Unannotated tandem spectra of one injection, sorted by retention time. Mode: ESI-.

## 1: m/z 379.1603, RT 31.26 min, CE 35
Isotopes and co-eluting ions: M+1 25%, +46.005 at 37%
333.186: 100, 361.171: 18, 199.047: 13, 217.016: 10, 240.954: 4, 267.266: 4, 334.927: 3

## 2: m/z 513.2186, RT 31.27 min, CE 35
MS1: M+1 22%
495.316: 100, 337.245: 63, 189.087: 41, 477.418: 38, 369.173: 35, 351.216: 27, 453.431: 21, 469.292: 18, 175.063: 14, 333.273: 12, 157.079: 10, 225.015: 9, 433.278: 9, 467.074: 8, 287.330: 7, 411.182: 6, 399.242: 5, 300.308: 4, 427.104: 4, 178.128: 4, 465.432: 4, 331.060: 3, 405.270: 3, 158.945: 3, 252.913: 3

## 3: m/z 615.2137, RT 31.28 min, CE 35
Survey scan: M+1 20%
571.361: 100, 596.624: 82, 439.285: 37, 380.110: 29, 569.389: 17, 499.678: 12, 527.674: 11, 495.187: 11, 597.470: 9, 315.358: 8, 407.285: 8, 529.340: 8, 450.399: 8, 493.063: 7, 553.119: 7, 528.359: 7, 223.171: 7, 414.317: 6, 368.225: 6, 283.165: 6, 507.281: 6, 585.527: 6, 519.235: 6, 463.301: 6, 447.197: 5, 451.861: 5, 483.257: 5, 333.248: 5

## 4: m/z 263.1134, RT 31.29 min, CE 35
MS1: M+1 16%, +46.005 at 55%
245.191: 100, 219.109: 16, 144.951: 9, 183.229: 8, 217.196: 8, 221.158: 7, 164.877: 7, 135.137: 6, 213.903: 5, 203.190: 5, 201.160: 5, 137.122: 5, 174.978: 4, 177.117: 4, 176.111: 3

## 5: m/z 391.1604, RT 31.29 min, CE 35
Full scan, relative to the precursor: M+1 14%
259.214: 100, 345.118: 56, 161.026: 25, 293.088: 18, 233.088: 10, 178.953: 7, 306.108: 6, 373.072: 4, 182.955: 3

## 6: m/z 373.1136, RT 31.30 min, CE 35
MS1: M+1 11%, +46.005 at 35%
192.987: 100, 178.001: 14, 169.084: 5

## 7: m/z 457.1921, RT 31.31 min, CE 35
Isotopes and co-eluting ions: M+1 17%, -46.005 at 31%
411.309: 100, 342.295: 32, 439.268: 8, 440.357: 7, 341.313: 4, 373.108: 3

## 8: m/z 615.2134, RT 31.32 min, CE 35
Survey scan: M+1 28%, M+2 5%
439.385: 100, 597.587: 57, 570.616: 55, 596.357: 48, 492.289: 24, 552.877: 23, 585.454: 22, 571.308: 21, 493.710: 21, 527.282: 19, 263.057: 15, 569.650: 15, 523.289: 14, 578.304: 14, 555.202: 13, 537.466: 11, 337.230: 11, 600.142: 10, 498.106: 10, 503.177: 10, 535.456: 8, 504.845: 7, 240.915: 7, 455.327: 7, 556.976: 7, 279.184: 6, 517.153: 6, 453.280: 6

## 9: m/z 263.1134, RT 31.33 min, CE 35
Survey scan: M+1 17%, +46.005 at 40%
245.171: 100, 216.948: 17, 219.132: 14, 203.033: 13, 110.962: 11, 123.123: 6, 135.078: 5, 175.151: 4, 227.019: 4, 144.917: 4, 180.834: 3

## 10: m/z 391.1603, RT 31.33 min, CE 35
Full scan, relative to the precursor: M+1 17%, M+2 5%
259.085: 100, 345.137: 66, 160.997: 27, 293.159: 15, 233.082: 14, 178.843: 14, 190.944: 6, 124.975: 4, 373.285: 4, 307.219: 4, 130.981: 4

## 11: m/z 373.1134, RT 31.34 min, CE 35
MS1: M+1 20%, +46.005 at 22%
192.990: 100, 177.983: 12, 168.952: 4

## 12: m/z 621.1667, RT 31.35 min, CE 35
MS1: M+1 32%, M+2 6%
577.279: 100, 573.306: 10

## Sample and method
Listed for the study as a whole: Petroselinum crispum, blank sample
MS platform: LTQ-FT (Thermo Fisher Scientific)
This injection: tissue: shoot; cultivar: Paramount; organism: Petroselinum crispum; treatment: cultivation shelf grown
Study: LC-MS analysis of parsley
Repository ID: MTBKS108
